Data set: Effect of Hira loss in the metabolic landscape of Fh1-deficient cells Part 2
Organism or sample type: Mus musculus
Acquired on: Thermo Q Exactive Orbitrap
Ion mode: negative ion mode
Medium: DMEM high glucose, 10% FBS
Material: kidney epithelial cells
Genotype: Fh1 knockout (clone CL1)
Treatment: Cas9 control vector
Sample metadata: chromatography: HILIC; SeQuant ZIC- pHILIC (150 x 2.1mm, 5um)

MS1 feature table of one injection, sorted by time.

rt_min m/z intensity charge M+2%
12.50 526.825 9.8e4 - -
12.50 173.082 9.7e4 - -
12.52 804.791 1.4e5 - -
12.52 92.025 1.0e5 - -
12.52 172.025 9.7e4 - -
12.55 706.814 2.7e5 - -
12.55 96.980 2.2e5 - -
12.55 164.072 1.6e5 - -
12.55 157.051 1.5e5 - -
12.55 112.040 1.2e5 - -
12.55 131.071 1.1e5 - -
12.57 98.025 8.8e5 - -
12.57 84.009 7.9e5 - -
12.57 287.995 1.3e5 - -
12.59 510.860 7.5e5 - -
12.59 131.035 2.8e5 - -
12.59 630.818 1.2e5 - -
12.59 145.062 8.9e4 - -
12.59 552.954 8.1e4 - -
12.61 189.052 6.4e5 - -
12.61 364.945 5.9e5 - -
12.61 152.986 3.1e5 - -
12.61 601.989 2.2e5 - -
12.61 454.977 2.0e5 - -
12.61 532.842 1.8e5 - -
12.61 110.025 1.4e5 - -
12.61 112.999 1.4e5 - -
12.61 632.783 1.0e5 - -
12.61 728.794 9.2e4 - -
12.63 338.989 6.7e5 1 10
12.63 101.024 4.5e5 - -
12.63 150.980 1.7e5 - -
12.65 535.038 6.4e5 1 -
12.65 266.959 2.5e5 - -
12.65 185.118 1.1e5 - -
12.65 281.249 9.3e4 - -
12.67 84.009 7.2e5 - -
12.67 98.967 4.3e5 - -
12.67 135.045 2.6e5 - -
12.67 86.025 1.6e5 - -
12.67 119.035 1.5e5 - -
12.67 145.123 1.3e5 - -
12.67 268.916 1.0e5 - -
12.67 103.004 8.7e4 - -
12.69 387.010 3.9e5 - -
12.69 241.012 3.7e5 - -
12.69 507.052 1.3e5 - -
12.69 876.978 1.2e5 - -
12.69 484.987 9.6e4 - -
12.69 126.056 8.1e4 - -
12.71 144.054 2.5e5 - -
12.71 169.123 1.2e5 - -
12.71 137.036 1.1e5 - -
12.73 485.070 8.5e5 1 -
12.73 583.047 7.8e5 1 -
12.73 271.105 7.5e5 1 -
12.73 282.020 7.0e5 - -
12.73 663.026 5.4e5 1 -
12.73 681.024 4.8e5 1 -
12.73 677.216 2.5e5 - -
12.73 779.001 2.4e5 - -
12.73 761.003 2.1e5 - -
12.73 579.239 2.0e5 - -
12.73 703.006 1.9e5 - -
12.73 855.171 1.7e5 - -
12.73 290.113 1.6e5 - -
12.73 775.192 1.5e5 - -
12.73 605.029 1.5e5 - -
12.73 800.984 1.2e5 - -
12.73 119.071 1.2e5 - -
12.73 409.075 1.2e5 - -
12.73 311.098 1.2e5 - -
12.73 127.040 1.1e5 - -
12.73 282.522 1.1e5 - -
12.73 169.066 1.0e5 - -
12.73 191.129 9.3e4 - -
12.76 115.040 5.8e5 - -
12.76 88.040 3.7e5 - -
12.76 782.985 1.8e5 - -
12.76 113.036 1.1e5 - -
12.76 158.082 1.0e5 - -
12.78 165.019 4.0e5 - -
12.78 685.008 2.1e5 1 -
12.78 221.150 1.0e5 - -
12.80 73.029 7.8e5 1 -
12.80 480.982 2.8e5 - -
12.80 177.092 1.3e5 - -
12.80 223.134 1.0e5 - -
12.80 198.992 8.2e4 - -
12.82 170.997 7.7e5 - -
12.82 184.002 3.3e5 - -
12.82 125.097 1.7e5 - -
12.82 281.979 1.1e5 - -
12.82 94.030 1.1e5 - -
12.84 103.999 4.1e5 - -
12.84 630.819 1.3e5 - -
12.84 732.049 8.5e4 - -
12.86 268.997 1.5e5 - -
12.86 523.058 1.4e5 - -
12.86 273.013 1.3e5 - -
12.86 532.842 1.3e5 - -
12.86 153.072 9.3e4 - -
12.88 175.036 7.6e5 - -
12.88 84.009 7.4e5 - -
12.88 425.081 5.8e5 1 -
12.88 132.030 5.2e5 - -
12.88 362.051 3.8e5 1 -
12.88 80.965 2.9e5 - -
12.88 652.172 8.0e4 - -
12.90 183.082 5.7e5 - -
12.90 504.012 4.6e5 - -
12.90 500.973 4.1e5 1 -
12.90 406.035 3.7e5 - -
12.90 181.072 2.4e5 - -
12.90 127.051 2.4e5 - -
12.90 142.051 1.5e5 - -
12.90 180.067 1.4e5 - -
12.90 238.128 1.3e5 - -
12.90 168.050 1.3e5 - -
12.90 523.999 1.2e5 - -
12.90 139.007 1.2e5 - -
12.90 135.971 9.4e4 - -
12.90 200.986 8.9e4 - -
12.90 392.905 8.9e4 - -
12.92 211.134 1.3e5 - -
12.92 403.556 1.0e5 - -
12.92 139.023 8.8e4 - -
12.92 149.044 8.7e4 - -
12.94 272.000 8.8e5 1 6
12.94 263.475 6.1e5 2 -
12.94 701.943 5.4e5 1 -
12.94 319.044 3.2e5 - -
12.94 821.896 1.6e5 - -
12.94 417.022 1.4e5 - -
12.94 516.973 1.4e5 - -
12.94 252.491 1.3e5 - -
12.94 799.921 1.2e5 - -
12.94 382.551 1.1e5 - -
12.97 723.917 4.0e5 1 -
12.97 369.977 3.5e5 - -
12.97 74.991 2.1e5 - -
12.97 386.109 1.4e5 - -
12.97 123.902 1.4e5 - -
12.97 124.122 1.1e5 - -
12.97 598.949 8.4e4 - -
12.99 288.132 8.2e5 1 -
12.99 73.029 7.8e5 - -
12.99 766.019 2.3e5 1 -
12.99 506.028 1.6e5 - -
12.99 476.959 1.1e5 - -
13.01 454.977 6.3e5 - -
13.01 519.052 2.7e5 - -
13.01 309.507 2.0e5 - -
13.01 248.973 1.5e5 - -
13.01 552.954 1.2e5 - -
13.01 574.936 1.2e5 - -
13.01 545.969 1.1e5 - -
13.01 264.474 1.0e5 - -
13.01 508.996 9.9e4 - -
13.03 742.069 6.8e5 1 -
13.03 440.133 5.2e5 1 -
13.03 219.563 4.8e5 2 -
13.03 373.100 3.3e5 - -
13.03 840.046 1.5e5 - -
13.03 118.999 1.0e5 - -
13.03 447.032 8.5e4 - -
13.05 149.009 1.2e5 - -
13.05 143.035 1.2e5 - -
13.05 445.016 1.2e5 - -
13.05 137.024 1.2e5 - -
13.05 538.110 8.8e4 - -
13.07 216.981 1.1e6 1 5
13.07 84.009 7.3e5 - -
13.07 219.164 1.1e5 - -
13.07 95.025 9.8e4 - -
13.07 219.184 9.7e4 - -
13.07 145.062 8.3e4 - -
13.09 821.900 1.7e5 1 -
13.09 281.249 8.5e4 - -
13.11 303.084 2.3e5 - -
13.13 625.948 4.8e5 - -
13.13 723.923 3.4e5 - -
13.13 349.055 1.9e5 - -
13.13 159.066 1.5e5 - -
13.13 194.900 1.3e5 - -
13.13 643.118 9.4e4 - -
13.15 80.965 3.0e5 - -
13.15 205.035 9.2e4 - -
13.17 532.843 1.6e5 - -
13.20 197.895 2.4e5 - -
13.20 608.837 1.5e5 - -
13.20 630.819 9.9e4 - -
13.22 194.928 2.1e5 - -
13.22 406.035 1.2e5 - -
13.22 292.915 1.0e5 - -
13.22 745.901 8.2e4 - -
13.24 402.011 4.7e5 - -
13.26 380.940 2.2e5 - -
13.26 338.067 1.6e5 - -
13.26 434.865 1.3e5 - -
